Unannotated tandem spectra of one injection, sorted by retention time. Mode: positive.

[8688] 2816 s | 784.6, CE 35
moz = 319.6 y = 2
moz = 502.2 y = 74
moz = 504.6 y = 39
moz = 520.3 y = 34
moz = 522.3 y = 100
moz = 601.3 y = 18
moz = 626.9 y = 4
moz = 668.4 y = 3

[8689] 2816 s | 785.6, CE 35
moz = 319.5 y = 9
moz = 486.2 y = 12
moz = 502.3 y = 86
moz = 503.3 y = 100
moz = 504.1 y = 22
moz = 520.4 y = 56
moz = 521.9 y = 28
moz = 522.5 y = 41
moz = 523.7 y = 6
moz = 643.9 y = 20
moz = 756.4 y = 29

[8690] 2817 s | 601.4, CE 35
moz = 213.2 y = 5
moz = 221.3 y = 31
moz = 247.1 y = 8
moz = 357.3 y = 6
moz = 375.3 y = 6
moz = 385.4 y = 6
moz = 391.2 y = 5
moz = 393.2 y = 18
moz = 421.4 y = 5
moz = 435.3 y = 5
moz = 491.4 y = 25
moz = 509.3 y = 21
moz = 565.3 y = 15
moz = 583.4 y = 100

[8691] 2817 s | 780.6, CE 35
moz = 500.4 y = 100
moz = 501.4 y = 12
moz = 502.3 y = 40
moz = 518.2 y = 16
moz = 520.3 y = 26
moz = 580.1 y = 6
moz = 597.7 y = 23
moz = 608.2 y = 6
moz = 626.6 y = 12
moz = 630.4 y = 19
moz = 652.1 y = 22
moz = 682.5 y = 25
moz = 721.3 y = 53
moz = 762.5 y = 8

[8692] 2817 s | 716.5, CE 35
moz = 575.4 y = 100

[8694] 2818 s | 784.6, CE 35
moz = 271.3 y = 5
moz = 319.2 y = 11
moz = 363.2 y = 10
moz = 381.8 y = 22
moz = 387.2 y = 11
moz = 502.4 y = 76
moz = 504.5 y = 100
moz = 520.3 y = 59
moz = 522.3 y = 10
moz = 590.5 y = 6
moz = 601.5 y = 51
moz = 643.7 y = 24
moz = 648.5 y = 4
moz = 738.2 y = 10

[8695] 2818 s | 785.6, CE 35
moz = 502.4 y = 39
moz = 503.3 y = 16
moz = 504.3 y = 100
moz = 505.3 y = 95
moz = 506.5 y = 5
moz = 520.5 y = 42
moz = 521.2 y = 25
moz = 602.7 y = 9
moz = 644.2 y = 8

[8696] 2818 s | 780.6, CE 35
moz = 450.3 y = 6
moz = 500.5 y = 47
moz = 501.3 y = 24
moz = 502.3 y = 100
moz = 518.3 y = 18
moz = 520.4 y = 14
moz = 586.5 y = 6
moz = 597.2 y = 32
moz = 609.3 y = 11
moz = 639.4 y = 17
moz = 660.0 y = 24
moz = 668.1 y = 20
moz = 720.3 y = 27
moz = 762.6 y = 5

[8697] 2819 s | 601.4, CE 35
moz = 209.1 y = 7
moz = 221.1 y = 33
moz = 247.2 y = 8
moz = 287.1 y = 6
moz = 301.3 y = 6
moz = 311.3 y = 6
moz = 367.3 y = 5
moz = 375.2 y = 5
moz = 393.3 y = 12
moz = 403.2 y = 5
moz = 491.4 y = 23
moz = 509.3 y = 33
moz = 565.4 y = 16
moz = 583.4 y = 100

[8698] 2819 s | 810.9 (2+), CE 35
moz = 665.8 y = 13
moz = 666.5 y = 12
moz = 680.0 y = 85
moz = 680.9 y = 9
moz = 722.6 y = 26
moz = 727.6 y = 8
moz = 736.3 y = 100
moz = 736.9 y = 90
moz = 788.0 y = 30
moz = 793.4 y = 10
moz = 1065.4 y = 11
moz = 1164.5 y = 24
moz = 1165.5 y = 14
moz = 1221.6 y = 12

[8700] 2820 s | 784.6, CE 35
moz = 502.6 y = 38
moz = 504.5 y = 100
moz = 520.3 y = 44
moz = 522.5 y = 42
moz = 601.5 y = 22
moz = 643.4 y = 18
moz = 687.0 y = 7
moz = 733.0 y = 10
moz = 756.7 y = 10

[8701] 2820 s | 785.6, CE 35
moz = 386.9 y = 7
moz = 502.5 y = 67
moz = 503.3 y = 15
moz = 504.1 y = 71
moz = 504.8 y = 19
moz = 505.4 y = 21
moz = 520.3 y = 100
moz = 521.3 y = 29
moz = 522.4 y = 46
moz = 523.3 y = 13
moz = 552.9 y = 20
moz = 601.4 y = 9
moz = 602.3 y = 11
moz = 644.1 y = 5

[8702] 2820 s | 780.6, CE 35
moz = 343.1 y = 17
moz = 500.4 y = 100
moz = 502.3 y = 65
moz = 518.1 y = 20
moz = 520.0 y = 19
moz = 548.8 y = 24
moz = 595.4 y = 11
moz = 597.1 y = 23
moz = 608.2 y = 23
moz = 639.3 y = 22
moz = 640.1 y = 13
moz = 697.4 y = 14
moz = 721.5 y = 45
moz = 730.4 y = 20

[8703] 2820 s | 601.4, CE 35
moz = 207.3 y = 4
moz = 209.3 y = 8
moz = 221.2 y = 25
moz = 237.3 y = 4
moz = 286.2 y = 4
moz = 287.3 y = 5
moz = 301.2 y = 8
moz = 375.4 y = 6
moz = 393.2 y = 12
moz = 421.4 y = 6
moz = 491.4 y = 29
moz = 509.3 y = 34
moz = 565.4 y = 11
moz = 583.3 y = 100

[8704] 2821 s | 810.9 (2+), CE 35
moz = 666.0 y = 10
moz = 679.8 y = 27
moz = 680.5 y = 26
moz = 722.6 y = 14
moz = 736.5 y = 100
moz = 737.4 y = 7
moz = 787.7 y = 7
moz = 788.3 y = 8
moz = 793.0 y = 6
moz = 1065.5 y = 7
moz = 1164.5 y = 16
moz = 1165.6 y = 7
moz = 1221.5 y = 8
moz = 1222.6 y = 5

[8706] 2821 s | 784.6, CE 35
moz = 443.6 y = 13
moz = 445.0 y = 8
moz = 502.4 y = 31
moz = 504.4 y = 45
moz = 520.4 y = 59
moz = 522.2 y = 100
moz = 615.6 y = 8
moz = 724.9 y = 8

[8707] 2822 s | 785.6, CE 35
moz = 387.3 y = 13
moz = 389.7 y = 25
moz = 502.2 y = 49
moz = 502.8 y = 69
moz = 503.5 y = 9
moz = 504.6 y = 39
moz = 505.5 y = 75
moz = 520.2 y = 100
moz = 522.9 y = 43
moz = 601.8 y = 16
moz = 644.6 y = 25

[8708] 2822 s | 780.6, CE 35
moz = 317.2 y = 8
moz = 500.2 y = 100
moz = 502.4 y = 33
moz = 504.3 y = 9
moz = 518.2 y = 35
moz = 520.4 y = 36
moz = 590.7 y = 19
moz = 597.2 y = 20
moz = 597.8 y = 19
moz = 618.7 y = 9
moz = 639.2 y = 11
moz = 716.5 y = 12
moz = 721.1 y = 15
moz = 762.7 y = 16

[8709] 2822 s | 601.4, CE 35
moz = 203.2 y = 5
moz = 207.1 y = 6
moz = 209.1 y = 9
moz = 221.2 y = 28
moz = 286.4 y = 5
moz = 300.4 y = 4
moz = 301.3 y = 9
moz = 375.3 y = 5
moz = 393.3 y = 15
moz = 421.3 y = 6
moz = 491.4 y = 33
moz = 509.3 y = 34
moz = 565.4 y = 13
moz = 583.3 y = 100

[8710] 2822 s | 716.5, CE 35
moz = 575.4 y = 100

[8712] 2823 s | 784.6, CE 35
moz = 271.3 y = 17
moz = 387.4 y = 15
moz = 502.5 y = 90
moz = 504.4 y = 77
moz = 520.1 y = 28
moz = 520.8 y = 100
moz = 522.5 y = 40
moz = 601.3 y = 70

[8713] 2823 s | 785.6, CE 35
moz = 319.6 y = 12
moz = 502.5 y = 100
moz = 503.7 y = 7
moz = 504.5 y = 38
moz = 505.6 y = 29
moz = 520.2 y = 30
moz = 521.0 y = 7
moz = 522.1 y = 22
moz = 523.3 y = 22
moz = 544.9 y = 4
moz = 602.4 y = 7
moz = 643.8 y = 23

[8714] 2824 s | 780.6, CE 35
moz = 343.3 y = 15
moz = 470.7 y = 14
moz = 471.7 y = 17
moz = 500.4 y = 85
moz = 501.5 y = 32
moz = 502.4 y = 99
moz = 518.5 y = 94
moz = 520.4 y = 100
moz = 597.2 y = 26
moz = 608.4 y = 32
moz = 680.4 y = 13
moz = 682.6 y = 16
moz = 697.5 y = 32
moz = 721.7 y = 23

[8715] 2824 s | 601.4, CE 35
moz = 203.2 y = 6
moz = 209.2 y = 5
moz = 221.2 y = 17
moz = 249.4 y = 5
moz = 286.0 y = 5
moz = 287.3 y = 7
moz = 301.1 y = 9
moz = 375.4 y = 5
moz = 393.3 y = 11
moz = 421.4 y = 4
moz = 491.4 y = 19
moz = 509.4 y = 28
moz = 565.3 y = 12
moz = 583.4 y = 100

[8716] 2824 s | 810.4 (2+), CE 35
moz = 665.7 y = 19
moz = 666.4 y = 11
moz = 680.0 y = 99
moz = 722.6 y = 27
moz = 727.6 y = 14
moz = 736.3 y = 100
moz = 736.9 y = 86
moz = 788.1 y = 39
moz = 793.1 y = 17
moz = 793.8 y = 9
moz = 1065.5 y = 13
moz = 1164.5 y = 35
moz = 1165.4 y = 14
moz = 1221.4 y = 13

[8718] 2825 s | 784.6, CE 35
moz = 502.4 y = 62
moz = 504.3 y = 100
moz = 504.9 y = 4
moz = 520.3 y = 41
moz = 522.3 y = 17
moz = 601.4 y = 16
moz = 643.3 y = 43

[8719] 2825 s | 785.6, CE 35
moz = 502.1 y = 20
moz = 503.2 y = 42
moz = 504.4 y = 100
moz = 505.3 y = 36
moz = 520.1 y = 35
moz = 521.0 y = 24
moz = 522.7 y = 25
moz = 523.5 y = 40
moz = 601.5 y = 3
moz = 610.1 y = 8
moz = 643.8 y = 3
moz = 644.4 y = 9

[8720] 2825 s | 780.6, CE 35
moz = 458.4 y = 14
moz = 500.2 y = 100
moz = 501.7 y = 35
moz = 502.5 y = 57
moz = 518.2 y = 52
moz = 520.3 y = 26
moz = 597.4 y = 40
moz = 608.3 y = 47
moz = 626.1 y = 22
moz = 639.2 y = 25
moz = 697.2 y = 22
moz = 698.3 y = 17
moz = 721.3 y = 41
moz = 761.4 y = 30

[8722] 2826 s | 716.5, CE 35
moz = 575.4 y = 100

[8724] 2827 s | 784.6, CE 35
moz = 387.7 y = 8
moz = 502.3 y = 100
moz = 503.9 y = 17
moz = 504.5 y = 45
moz = 520.5 y = 56
moz = 522.6 y = 39
moz = 601.4 y = 15
moz = 620.3 y = 80

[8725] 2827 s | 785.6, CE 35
moz = 369.1 y = 9
moz = 501.8 y = 7
moz = 502.5 y = 21
moz = 503.3 y = 49
moz = 504.3 y = 31
moz = 505.4 y = 33
moz = 520.4 y = 100
moz = 521.6 y = 38
moz = 522.4 y = 44
moz = 523.2 y = 14
moz = 601.3 y = 12
moz = 602.5 y = 13
moz = 644.7 y = 7
moz = 686.6 y = 16

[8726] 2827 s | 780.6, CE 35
moz = 478.6 y = 12
moz = 492.3 y = 23
moz = 500.6 y = 57
moz = 501.4 y = 20
moz = 502.5 y = 76
moz = 504.6 y = 12
moz = 518.4 y = 41
moz = 520.3 y = 100
moz = 534.4 y = 16
moz = 596.2 y = 15
moz = 597.3 y = 62
moz = 697.5 y = 36
moz = 721.3 y = 65
moz = 762.5 y = 42

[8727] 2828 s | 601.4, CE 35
moz = 195.3 y = 7
moz = 207.1 y = 6
moz = 209.3 y = 5
moz = 221.2 y = 27
moz = 300.3 y = 5
moz = 301.2 y = 8
moz = 367.4 y = 4
moz = 393.2 y = 18
moz = 403.2 y = 4
moz = 421.2 y = 4
moz = 491.3 y = 22
moz = 509.2 y = 32
moz = 565.4 y = 11
moz = 583.3 y = 100

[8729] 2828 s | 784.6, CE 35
moz = 463.0 y = 52
moz = 502.3 y = 51
moz = 504.3 y = 100
moz = 520.5 y = 74
moz = 522.5 y = 26
moz = 601.4 y = 14

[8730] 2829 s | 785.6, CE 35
moz = 387.6 y = 23
moz = 446.3 y = 3
moz = 502.3 y = 100
moz = 502.9 y = 10
moz = 503.8 y = 75
moz = 504.4 y = 3
moz = 505.4 y = 72
moz = 520.3 y = 51
moz = 522.2 y = 63
moz = 523.3 y = 31
moz = 602.3 y = 8
moz = 643.2 y = 36
moz = 708.2 y = 7

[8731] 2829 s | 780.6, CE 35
moz = 372.4 y = 17
moz = 436.2 y = 25
moz = 464.4 y = 38
moz = 500.4 y = 76
moz = 501.4 y = 24
moz = 518.2 y = 36
moz = 520.4 y = 35
moz = 545.3 y = 32
moz = 553.3 y = 100
moz = 582.5 y = 16
moz = 639.5 y = 90
moz = 660.0 y = 50
moz = 697.2 y = 20
moz = 749.8 y = 38

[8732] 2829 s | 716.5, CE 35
moz = 575.4 y = 100

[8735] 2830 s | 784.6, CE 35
moz = 387.2 y = 11
moz = 502.2 y = 58
moz = 504.2 y = 100
moz = 520.3 y = 68
moz = 522.4 y = 33
moz = 601.6 y = 19
moz = 643.6 y = 25

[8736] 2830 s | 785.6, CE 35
moz = 258.5 y = 2
moz = 388.3 y = 7
moz = 502.4 y = 91
moz = 503.5 y = 16
moz = 504.4 y = 100
moz = 505.5 y = 29
moz = 520.3 y = 60
moz = 521.2 y = 11
moz = 522.2 y = 3
moz = 523.4 y = 43
moz = 601.7 y = 14
moz = 644.8 y = 4

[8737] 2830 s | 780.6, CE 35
moz = 500.3 y = 87
moz = 502.5 y = 66
moz = 516.2 y = 12
moz = 518.3 y = 50
moz = 519.7 y = 63
moz = 520.5 y = 48
moz = 525.2 y = 15
moz = 597.4 y = 68
moz = 626.4 y = 27
moz = 664.1 y = 12
moz = 668.9 y = 35
moz = 697.4 y = 31
moz = 721.2 y = 100
moz = 753.4 y = 35

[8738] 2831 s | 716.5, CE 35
moz = 575.5 y = 100

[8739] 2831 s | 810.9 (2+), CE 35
moz = 666.0 y = 21
moz = 680.1 y = 93
moz = 722.7 y = 24
moz = 727.6 y = 8
moz = 736.3 y = 100
moz = 736.9 y = 82
moz = 787.7 y = 14
moz = 788.4 y = 17
moz = 793.2 y = 12
moz = 1065.5 y = 15
moz = 1164.6 y = 29
moz = 1165.5 y = 19
moz = 1221.5 y = 13
moz = 1222.6 y = 8

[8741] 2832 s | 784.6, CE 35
moz = 319.6 y = 17
moz = 387.5 y = 25
moz = 501.9 y = 66
moz = 502.6 y = 100
moz = 504.4 y = 78
moz = 520.1 y = 98
moz = 522.4 y = 49
moz = 601.5 y = 55
moz = 643.3 y = 16
moz = 741.5 y = 29

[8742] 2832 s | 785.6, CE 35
moz = 446.1 y = 6
moz = 446.8 y = 12
moz = 502.5 y = 100
moz = 503.4 y = 12
moz = 504.6 y = 16
moz = 505.5 y = 16
moz = 520.5 y = 34
moz = 521.8 y = 32
moz = 523.3 y = 14
moz = 601.4 y = 2
moz = 602.6 y = 8
moz = 610.6 y = 7
moz = 644.4 y = 3

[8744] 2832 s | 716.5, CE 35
moz = 575.4 y = 100

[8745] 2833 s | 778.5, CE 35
moz = 221.1 y = 15
moz = 231.2 y = 21
moz = 418.8 y = 28
moz = 496.5 y = 31
moz = 500.5 y = 100
moz = 518.4 y = 36
moz = 576.4 y = 14
moz = 585.3 y = 43
moz = 600.4 y = 15
moz = 616.4 y = 17
moz = 651.1 y = 15
moz = 704.0 y = 43
moz = 719.0 y = 20
moz = 754.4 y = 15

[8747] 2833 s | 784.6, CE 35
moz = 502.4 y = 100
moz = 504.4 y = 71
moz = 520.1 y = 27
moz = 522.2 y = 3
moz = 601.8 y = 21
moz = 643.3 y = 12

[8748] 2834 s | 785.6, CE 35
moz = 289.2 y = 6
moz = 428.6 y = 14
moz = 445.2 y = 6
moz = 502.2 y = 74
moz = 504.2 y = 100
moz = 505.5 y = 19
moz = 520.5 y = 56
moz = 521.6 y = 21
moz = 522.4 y = 16
moz = 523.3 y = 11
moz = 601.5 y = 15
moz = 602.2 y = 14
moz = 644.8 y = 20
moz = 739.2 y = 8

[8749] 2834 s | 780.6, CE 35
moz = 452.3 y = 6
moz = 500.3 y = 44
moz = 502.3 y = 100
moz = 503.8 y = 7
moz = 516.8 y = 7
moz = 518.3 y = 31
moz = 520.4 y = 24
moz = 534.4 y = 6
moz = 564.2 y = 7
moz = 575.6 y = 10
moz = 597.2 y = 18
moz = 660.7 y = 12
moz = 697.6 y = 17
moz = 721.4 y = 29

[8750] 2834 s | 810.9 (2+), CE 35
moz = 666.0 y = 26
moz = 680.0 y = 89
moz = 722.6 y = 21
moz = 736.3 y = 100
moz = 737.0 y = 70
moz = 788.1 y = 32
moz = 793.2 y = 11
moz = 793.9 y = 5
moz = 994.4 y = 7
moz = 1065.4 y = 16
moz = 1164.5 y = 30
moz = 1165.6 y = 16
moz = 1221.5 y = 13
moz = 1222.5 y = 7

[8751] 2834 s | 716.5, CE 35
moz = 575.4 y = 100

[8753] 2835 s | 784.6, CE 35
moz = 502.5 y = 100
moz = 504.3 y = 83
moz = 520.3 y = 20
moz = 521.3 y = 18
moz = 522.4 y = 58
moz = 643.5 y = 86
moz = 741.0 y = 17

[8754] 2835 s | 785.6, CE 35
moz = 359.6 y = 3
moz = 502.4 y = 56
moz = 503.3 y = 17
moz = 504.4 y = 100
moz = 505.2 y = 4
moz = 520.1 y = 63
moz = 520.9 y = 49
moz = 521.7 y = 21
moz = 522.4 y = 22
moz = 523.4 y = 32
moz = 601.3 y = 8
moz = 602.3 y = 4
moz = 643.3 y = 17

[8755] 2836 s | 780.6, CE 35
moz = 433.1 y = 18
moz = 500.3 y = 100
moz = 502.6 y = 62
moz = 518.2 y = 43
moz = 520.1 y = 66
moz = 553.6 y = 28
moz = 586.4 y = 20
moz = 597.5 y = 24
moz = 608.3 y = 46
moz = 663.5 y = 16
moz = 697.4 y = 25
moz = 699.6 y = 27
moz = 756.6 y = 16
moz = 763.1 y = 52

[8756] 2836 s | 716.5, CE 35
moz = 575.4 y = 100

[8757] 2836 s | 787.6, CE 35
moz = 389.3 y = 43
moz = 473.7 y = 32
moz = 502.4 y = 27
moz = 503.4 y = 31
moz = 504.6 y = 39
moz = 506.6 y = 95
moz = 520.4 y = 38
moz = 607.5 y = 40
moz = 625.5 y = 47
moz = 646.4 y = 100
moz = 652.3 y = 26
moz = 686.1 y = 49
moz = 709.6 y = 25
moz = 741.8 y = 38

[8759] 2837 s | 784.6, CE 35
moz = 445.1 y = 3
moz = 502.3 y = 95
moz = 504.4 y = 100
moz = 520.4 y = 33
moz = 522.1 y = 19
moz = 601.5 y = 16
moz = 643.5 y = 4

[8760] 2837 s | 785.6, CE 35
moz = 318.4 y = 18
moz = 387.1 y = 5
moz = 427.4 y = 6
moz = 443.3 y = 10
moz = 448.3 y = 12
moz = 500.4 y = 9
moz = 502.3 y = 89
moz = 503.4 y = 69
moz = 504.5 y = 100
moz = 505.4 y = 11
moz = 520.2 y = 55
moz = 522.1 y = 40
moz = 601.4 y = 28
moz = 644.0 y = 38

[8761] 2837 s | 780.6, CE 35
moz = 473.5 y = 17
moz = 476.1 y = 19
moz = 478.3 y = 16
moz = 500.2 y = 79
moz = 502.2 y = 81
moz = 519.4 y = 43
moz = 520.3 y = 100
moz = 553.8 y = 43
moz = 597.4 y = 69
moz = 601.3 y = 22
moz = 608.3 y = 14
moz = 646.1 y = 17
moz = 697.1 y = 15
moz = 721.4 y = 54

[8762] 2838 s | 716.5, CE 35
moz = 575.5 y = 100

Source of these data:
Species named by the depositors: Spinacia oleracea
Instrument: LTQ-FT (Thermo Fisher Scientific)
Sample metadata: tissue: leaf; organism: Spinacia oleracea; cultivar: Kurohaminstarland
Dataset: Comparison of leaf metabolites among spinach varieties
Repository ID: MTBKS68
